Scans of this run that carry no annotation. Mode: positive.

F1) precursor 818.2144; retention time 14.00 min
374.276 / 0.05, 373.272 / 0.25, 356.265 / 0.21, 355.263 / 1.00, 337.252 / 0.07, 319.242 / 0.04, 245.153 / 0.04

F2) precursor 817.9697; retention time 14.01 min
374.276 / 0.04, 373.272 / 0.24, 356.265 / 0.16, 355.262 / 1.00, 337.252 / 0.07, 319.242 / 0.04, 245.153 / 0.04

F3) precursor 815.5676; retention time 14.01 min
373.273 / 0.17, 371.258 / 0.11, 356.266 / 0.03, 355.261 / 1.00, 353.248 / 0.04, 337.253 / 0.07, 319.242 / 0.05, 245.154 / 0.04

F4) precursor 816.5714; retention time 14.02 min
373.272 / 0.24, 356.265 / 0.12, 355.263 / 1.00, 337.252 / 0.07, 319.242 / 0.04, 245.153 / 0.04

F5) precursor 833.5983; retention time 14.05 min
426.322 / 0.04, 425.310 / 0.10, 424.307 / 0.18, 390.272 / 0.04, 389.269 / 0.09, 374.278 / 0.09, 373.274 / 0.61, 372.262 / 0.43, 371.258 / 0.88, 356.267 / 0.17, 355.263 / 1.00, 354.252 / 0.13, 353.248 / 0.27, 337.253 / 0.06, 335.238 / 0.05

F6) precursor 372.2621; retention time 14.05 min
372.262 / 0.20, 355.264 / 1.00, 354.252 / 0.09, 353.248 / 0.05, 337.253 / 0.08, 336.241 / 0.04, 319.244 / 0.07, 273.186 / 0.03, 245.154 / 0.12, 241.195 / 0.03, 227.179 / 0.04, 227.144 / 0.06, 213.164 / 0.07, 209.133 / 0.05, 199.149 / 0.05, 159.117 / 0.06, 147.117 / 0.03, 145.102 / 0.05

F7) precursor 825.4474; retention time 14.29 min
355.264 / 0.09, 319.191 / 0.64, 301.181 / 0.99, 291.160 / 0.08, 283.170 / 0.48, 273.186 / 0.08, 273.149 / 0.09, 255.175 / 0.07, 205.123 / 0.05, 203.107 / 0.20, 191.108 / 0.05, 189.091 / 0.04, 177.092 / 0.08, 165.091 / 1.00, 149.096 / 0.12, 137.096 / 0.04, 125.097 / 0.08, 97.102 / 0.03

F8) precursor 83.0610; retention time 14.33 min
83.061 / 0.26, 55.055 / 1.00

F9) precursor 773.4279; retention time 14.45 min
387.253 / 0.47, 369.242 / 1.00, 351.232 / 0.09, 333.222 / 0.05, 311.201 / 0.18, 173.096 / 0.03, 155.086 / 0.03, 121.065 / 0.09

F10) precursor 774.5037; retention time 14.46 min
388.257 / 0.29, 387.253 / 0.45, 370.246 / 0.62, 369.242 / 1.00, 352.236 / 0.05, 351.232 / 0.08, 333.222 / 0.05, 312.204 / 0.11, 311.201 / 0.21, 293.190 / 0.03, 173.096 / 0.04, 155.086 / 0.05, 121.065 / 0.09

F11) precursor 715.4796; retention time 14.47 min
387.253 / 0.29, 370.247 / 0.03, 369.243 / 1.00, 351.232 / 0.09, 333.222 / 0.05, 311.200 / 0.22, 293.216 / 0.07, 173.096 / 0.05, 155.086 / 0.05

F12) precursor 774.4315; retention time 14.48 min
388.256 / 0.22, 387.253 / 0.46, 370.246 / 0.45, 369.242 / 1.00, 352.236 / 0.04, 351.232 / 0.08, 333.222 / 0.05, 312.204 / 0.07, 311.201 / 0.20, 293.190 / 0.03, 173.096 / 0.04, 155.086 / 0.04, 121.065 / 0.06

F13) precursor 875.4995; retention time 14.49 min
387.254 / 0.32, 370.246 / 0.06, 369.243 / 1.00, 351.233 / 0.09, 333.222 / 0.06, 311.201 / 0.20, 293.190 / 0.03, 173.097 / 0.05, 155.086 / 0.05

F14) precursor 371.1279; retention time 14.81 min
355.071 / 0.05, 353.249 / 0.23, 335.238 / 0.10, 291.172 / 0.06, 285.011 / 0.19, 273.161 / 0.07, 166.087 / 1.00, 148.076 / 0.08, 91.058 / 0.15, 73.048 / 0.14

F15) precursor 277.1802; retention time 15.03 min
277.179 / 1.00, 259.170 / 0.36, 259.133 / 0.21, 241.159 / 0.23, 231.138 / 0.22, 167.107 / 0.32, 163.112 / 0.23, 161.096 / 0.23, 151.112 / 0.29, 151.076 / 0.21, 149.096 / 0.55, 135.117 / 0.20, 121.102 / 0.43, 109.102 / 0.22, 107.086 / 0.53, 95.086 / 0.20, 93.071 / 0.33, 81.071 / 0.23

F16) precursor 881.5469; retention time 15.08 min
374.278 / 0.10, 373.275 / 0.31, 357.279 / 0.43, 356.267 / 0.18, 355.264 / 1.00, 339.268 / 0.06, 338.257 / 0.03, 337.253 / 0.09, 319.244 / 0.03, 311.265 / 0.04, 310.262 / 0.12, 309.258 / 0.16, 247.169 / 0.04, 215.180 / 0.04, 175.149 / 0.04, 161.133 / 0.03, 145.102 / 0.04, 135.117 / 0.05

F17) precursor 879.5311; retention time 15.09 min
391.285 / 0.06, 374.278 / 0.04, 373.274 / 0.70, 356.267 / 0.06, 355.264 / 1.00, 337.253 / 0.27, 327.269 / 0.04, 319.243 / 0.06, 310.262 / 0.05, 309.258 / 0.89, 255.175 / 0.03, 245.154 / 0.04, 215.180 / 0.04, 149.133 / 0.03, 145.101 / 0.08

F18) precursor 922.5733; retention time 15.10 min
514.284 / 0.15, 496.274 / 0.26, 478.264 / 0.65, 460.253 / 0.43, 371.259 / 0.08, 355.264 / 0.12, 353.248 / 0.75, 335.238 / 1.00, 325.253 / 0.08, 317.227 / 0.16, 309.258 / 0.16, 307.243 / 0.06, 293.227 / 0.08, 253.159 / 0.06, 211.149 / 0.08, 208.064 / 0.39, 196.028 / 0.07, 126.022 / 0.88

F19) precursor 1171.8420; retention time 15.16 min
391.285 / 0.11, 373.274 / 0.83, 356.267 / 0.03, 355.263 / 1.00, 337.253 / 0.29, 327.269 / 0.03, 319.242 / 0.06, 309.258 / 0.89, 245.154 / 0.04, 215.180 / 0.04, 145.101 / 0.08

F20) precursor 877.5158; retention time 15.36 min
389.270 / 0.03, 373.274 / 0.12, 372.262 / 0.06, 371.259 / 1.00, 355.264 / 0.56, 353.248 / 0.25, 337.253 / 0.03, 335.237 / 0.08, 326.257 / 0.05, 325.253 / 0.79, 307.243 / 0.04, 245.154 / 0.03, 205.159 / 0.03, 147.117 / 0.08, 145.101 / 0.04

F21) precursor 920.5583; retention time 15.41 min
514.285 / 0.11, 496.273 / 0.18, 478.264 / 0.53, 460.253 / 0.48, 371.258 / 0.08, 353.248 / 0.43, 335.238 / 1.00, 325.253 / 0.08, 317.227 / 0.20, 307.243 / 0.06, 293.227 / 0.06, 276.091 / 0.09, 253.159 / 0.08, 211.149 / 0.07, 208.065 / 0.22, 135.081 / 0.12, 126.022 / 0.61, 119.086 / 0.42

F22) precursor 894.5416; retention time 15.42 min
389.269 / 0.05, 373.275 / 0.68, 371.259 / 0.24, 356.268 / 0.03, 355.264 / 1.00, 353.247 / 0.03, 337.254 / 0.04, 325.253 / 0.05

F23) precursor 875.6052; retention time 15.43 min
487.343 / 0.12, 469.333 / 0.24, 451.322 / 0.09, 433.310 / 0.04, 423.327 / 0.04, 411.291 / 0.11, 371.259 / 1.00, 353.248 / 0.28, 335.238 / 0.10, 325.253 / 0.86, 307.243 / 0.06, 304.174 / 0.08, 303.171 / 0.18, 213.164 / 0.04, 199.149 / 0.04, 180.102 / 0.10, 147.117 / 0.08, 145.102 / 0.04

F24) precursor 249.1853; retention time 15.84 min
249.184 / 1.00, 189.165 / 0.29, 161.096 / 0.20, 147.081 / 0.10, 137.060 / 0.11, 133.101 / 0.19, 133.065 / 0.05, 121.102 / 0.10, 119.086 / 0.19, 109.102 / 0.32, 107.086 / 0.10, 105.070 / 0.21, 95.086 / 0.05, 93.071 / 0.17, 91.055 / 0.05, 81.070 / 0.05, 69.071 / 0.05, 67.055 / 0.05

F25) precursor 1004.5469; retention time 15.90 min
480.279 / 0.23, 463.271 / 0.04, 462.269 / 1.00, 366.175 / 0.05, 355.265 / 0.07, 354.175 / 0.03, 337.253 / 0.84, 319.243 / 0.31, 241.160 / 0.06, 229.159 / 0.03, 227.144 / 0.12, 213.165 / 0.04, 209.133 / 0.10, 208.064 / 0.10, 199.149 / 0.03, 159.117 / 0.06, 147.117 / 0.03, 126.022 / 0.28

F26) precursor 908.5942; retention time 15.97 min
480.278 / 0.20, 462.269 / 1.00, 368.188 / 0.05, 366.174 / 0.05, 355.265 / 0.09, 352.159 / 0.05, 337.253 / 0.88, 319.243 / 0.38, 241.159 / 0.09, 229.159 / 0.04, 227.144 / 0.19, 225.164 / 0.04, 213.165 / 0.06, 209.133 / 0.09, 208.064 / 0.14, 199.149 / 0.05, 159.117 / 0.10, 126.022 / 0.39

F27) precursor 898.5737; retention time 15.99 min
374.275 / 0.04, 373.274 / 0.77, 357.280 / 0.12, 356.266 / 0.06, 355.264 / 1.00, 337.253 / 0.04

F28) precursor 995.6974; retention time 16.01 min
374.277 / 0.04, 373.275 / 0.08, 356.267 / 0.05, 355.264 / 0.06, 211.110 / 0.30, 155.047 / 0.37, 98.985 / 1.00

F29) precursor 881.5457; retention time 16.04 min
373.274 / 0.26, 357.279 / 0.32, 356.267 / 0.03, 355.264 / 1.00, 339.269 / 0.04, 337.253 / 0.05, 319.243 / 0.03

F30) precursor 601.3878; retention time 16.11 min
211.110 / 0.13, 155.047 / 0.24, 98.985 / 1.00

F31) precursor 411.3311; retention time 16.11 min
375.279 / 0.09, 374.277 / 0.04, 358.282 / 1.00, 357.274 / 0.64, 356.267 / 0.19, 355.266 / 0.07, 340.271 / 0.10, 339.261 / 0.26, 338.257 / 0.09, 321.251 / 0.07, 247.169 / 0.03, 175.149 / 0.04, 123.081 / 0.07, 122.027 / 0.03, 121.101 / 0.03, 107.086 / 0.04, 95.086 / 0.03, 81.070 / 0.03

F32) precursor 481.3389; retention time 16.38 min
463.271 / 0.08, 462.268 / 0.04, 356.268 / 0.06, 355.265 / 0.05, 338.257 / 0.12, 337.254 / 0.06, 320.246 / 0.06, 319.242 / 0.03, 208.065 / 0.03, 199.170 / 1.00, 161.133 / 0.04, 159.117 / 0.04, 147.117 / 0.03, 133.086 / 0.03, 126.022 / 0.54, 98.985 / 0.04, 89.060 / 0.06

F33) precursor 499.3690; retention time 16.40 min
481.284 / 0.09, 463.272 / 0.12, 356.268 / 0.16, 355.264 / 0.08, 338.257 / 0.21, 337.253 / 0.09, 320.247 / 0.08, 319.242 / 0.04, 208.064 / 0.03, 200.173 / 0.18, 199.170 / 0.49, 161.133 / 0.04, 159.117 / 0.05, 128.018 / 0.04, 127.027 / 0.05, 126.022 / 1.00, 89.061 / 0.04

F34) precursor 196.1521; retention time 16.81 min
196.153 / 0.05, 173.136 / 0.53, 155.126 / 0.05, 145.105 / 0.04, 136.120 / 0.03, 135.117 / 0.04, 107.053 / 0.20, 105.074 / 0.18, 98.985 / 0.03, 95.086 / 0.04, 93.071 / 0.03, 91.058 / 1.00, 89.042 / 0.04, 87.063 / 0.04, 81.071 / 0.23, 79.022 / 0.04, 73.048 / 0.18, 61.011 / 0.11

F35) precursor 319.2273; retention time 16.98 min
319.225 / 1.00, 301.217 / 0.62, 273.220 / 0.08, 255.211 / 0.12, 231.138 / 0.09, 219.138 / 0.11, 205.123 / 0.10, 166.086 / 0.11, 165.091 / 0.10, 163.149 / 0.22, 149.133 / 0.09, 135.117 / 0.08, 121.102 / 0.09, 109.102 / 0.24, 107.086 / 0.09, 95.086 / 0.08, 93.070 / 0.09, 81.071 / 0.12

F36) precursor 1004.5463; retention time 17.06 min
498.289 / 0.06, 481.282 / 0.04, 480.279 / 1.00, 463.273 / 0.04, 462.268 / 0.74, 450.268 / 0.07, 373.274 / 0.17, 355.264 / 0.34, 337.253 / 0.30, 319.243 / 0.10, 208.064 / 0.04, 161.133 / 0.04, 159.117 / 0.03

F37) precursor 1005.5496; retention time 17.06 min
498.289 / 0.06, 482.280 / 0.04, 481.282 / 0.57, 480.279 / 1.00, 463.271 / 0.41, 462.268 / 0.82, 450.267 / 0.07, 374.277 / 0.09, 373.274 / 0.22, 356.267 / 0.17, 355.264 / 0.41, 338.257 / 0.17, 337.253 / 0.38, 320.247 / 0.06, 319.242 / 0.16, 208.064 / 0.05, 161.133 / 0.04, 159.117 / 0.05

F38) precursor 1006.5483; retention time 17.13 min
482.280 / 0.15, 481.282 / 0.23, 480.279 / 0.26, 464.270 / 0.17, 463.271 / 0.28, 462.269 / 0.38, 374.278 / 0.11, 373.274 / 0.14, 356.268 / 0.17, 355.265 / 0.27, 338.257 / 0.20, 337.254 / 0.24, 320.247 / 0.08, 319.242 / 0.09, 159.117 / 0.07, 128.018 / 0.13, 127.026 / 0.04, 126.022 / 1.00

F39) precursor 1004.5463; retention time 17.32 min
498.290 / 0.05, 481.282 / 0.05, 480.279 / 1.00, 463.271 / 0.04, 462.268 / 0.74, 450.269 / 0.06, 373.274 / 0.23, 355.264 / 0.35, 337.253 / 0.34, 319.243 / 0.11, 208.064 / 0.03, 161.133 / 0.04, 159.117 / 0.03

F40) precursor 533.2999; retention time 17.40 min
480.279 / 0.46, 479.266 / 0.09, 478.263 / 0.04, 462.268 / 0.49, 461.255 / 0.08, 460.251 / 0.05, 450.267 / 0.04, 355.263 / 0.22, 337.253 / 0.33, 336.241 / 0.10, 335.238 / 0.07, 319.242 / 0.12, 208.064 / 0.09, 199.149 / 0.03, 173.133 / 0.03, 161.133 / 0.05, 159.117 / 0.07, 126.022 / 1.00

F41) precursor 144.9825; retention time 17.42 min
144.982 / 0.03, 121.967 / 1.00, 118.066 / 0.07, 109.065 / 0.03, 103.956 / 0.11, 85.029 / 0.03, 81.070 / 0.04, 62.930 / 0.12

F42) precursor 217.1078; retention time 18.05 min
217.106 / 1.00, 199.097 / 0.07, 173.081 / 0.73, 155.071 / 0.63, 129.055 / 0.08, 111.045 / 0.38, 101.060 / 0.09, 98.876 / 0.04, 89.060 / 0.17, 69.071 / 0.07, 63.915 / 0.03

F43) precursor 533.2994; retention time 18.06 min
480.279 / 0.46, 479.267 / 0.14, 478.264 / 0.05, 462.269 / 0.60, 461.254 / 0.07, 355.264 / 0.20, 337.253 / 0.35, 336.241 / 0.10, 335.238 / 0.07, 319.243 / 0.11, 308.247 / 0.04, 307.243 / 0.04, 208.064 / 0.06, 173.133 / 0.03, 161.132 / 0.05, 159.117 / 0.07, 142.939 / 0.06, 126.022 / 1.00

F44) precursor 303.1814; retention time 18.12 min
303.181 / 1.00, 285.173 / 0.14, 266.816 / 0.04, 241.043 / 0.05, 238.103 / 0.04, 237.098 / 0.92, 221.103 / 0.35, 219.088 / 0.17, 171.014 / 0.63, 155.021 / 0.04, 153.004 / 0.13, 97.103 / 0.03

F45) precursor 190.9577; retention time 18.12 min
176.930 / 0.07, 167.942 / 0.09, 149.931 / 1.00, 149.024 / 0.61, 110.975 / 0.06, 108.905 / 0.94, 59.050 / 0.09

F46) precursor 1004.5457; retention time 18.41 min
899.031 / 0.05, 616.886 / 0.05, 529.926 / 0.04, 480.277 / 0.54, 462.269 / 0.63, 373.275 / 0.20, 355.263 / 0.35, 337.254 / 0.39, 319.243 / 0.15, 208.065 / 0.04, 126.022 / 1.00

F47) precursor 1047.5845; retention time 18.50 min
479.268 / 0.06, 478.264 / 1.00, 460.252 / 0.23, 353.248 / 0.05, 335.236 / 0.18, 325.255 / 0.04, 307.242 / 0.22, 253.195 / 0.06, 126.022 / 0.23

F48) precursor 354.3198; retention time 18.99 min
331.304 / 0.03, 313.293 / 0.06, 230.126 / 0.10, 229.123 / 1.00, 211.114 / 0.05, 147.083 / 0.04, 131.089 / 0.11, 117.074 / 0.08, 95.017 / 0.06, 93.037 / 0.05, 79.022 / 0.04, 77.006 / 0.07, 75.027 / 0.05, 61.011 / 0.05

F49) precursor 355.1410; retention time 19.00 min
331.303 / 0.06, 313.293 / 0.05, 230.126 / 1.00, 229.123 / 0.93, 147.118 / 0.05, 147.083 / 0.05, 135.084 / 0.05, 131.089 / 0.25, 117.073 / 0.25, 107.086 / 0.05, 107.053 / 0.04, 95.016 / 0.27, 93.037 / 0.16, 81.070 / 0.04, 79.022 / 0.13, 77.006 / 0.22, 75.027 / 0.19, 61.011 / 0.12

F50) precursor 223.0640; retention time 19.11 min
223.064 / 0.25, 149.024 / 1.00, 93.870 / 0.23, 71.092 / 0.21

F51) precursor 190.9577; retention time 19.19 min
167.942 / 0.09, 167.056 / 0.10, 149.931 / 1.00, 145.966 / 0.07, 118.086 / 0.06, 108.905 / 0.93, 85.875 / 0.06, 83.021 / 0.06, 53.031 / 0.07

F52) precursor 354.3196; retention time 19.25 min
230.126 / 0.12, 229.123 / 1.00, 211.112 / 0.05, 147.084 / 0.05, 145.104 / 0.04, 135.084 / 0.04, 131.089 / 0.25, 117.074 / 0.24, 107.053 / 0.04, 97.102 / 0.04, 95.016 / 0.21, 93.037 / 0.17, 79.022 / 0.11, 77.006 / 0.14, 75.027 / 0.18, 71.086 / 0.04, 61.011 / 0.18, 57.071 / 0.03

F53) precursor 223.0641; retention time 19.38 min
223.064 / 1.00, 207.033 / 0.21, 154.921 / 0.14, 149.023 / 0.28, 79.091 / 0.11

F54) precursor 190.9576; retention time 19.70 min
167.942 / 0.11, 149.931 / 1.00, 131.027 / 0.07, 118.001 / 0.07, 108.905 / 0.92, 97.073 / 0.06, 59.050 / 0.09

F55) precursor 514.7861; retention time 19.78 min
479.266 / 0.19, 478.263 / 0.70, 460.253 / 0.14, 368.190 / 0.10, 354.251 / 0.22, 353.248 / 1.00, 336.241 / 0.14, 335.238 / 0.56, 317.227 / 0.11, 248.096 / 0.06, 243.175 / 0.34, 229.160 / 0.24, 225.164 / 0.12, 211.149 / 0.08, 208.064 / 0.22, 175.112 / 0.07, 133.101 / 0.06, 126.022 / 0.74

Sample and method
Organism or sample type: Mus musculus
Mass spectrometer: Q-Exactive
Study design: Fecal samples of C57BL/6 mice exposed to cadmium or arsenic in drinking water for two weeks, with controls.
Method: nanoLC Q-Exactive positive DDA
Strain: C57BL/6
Medium: drinking water
Material: feces
Time: 2 weeks exposure
Data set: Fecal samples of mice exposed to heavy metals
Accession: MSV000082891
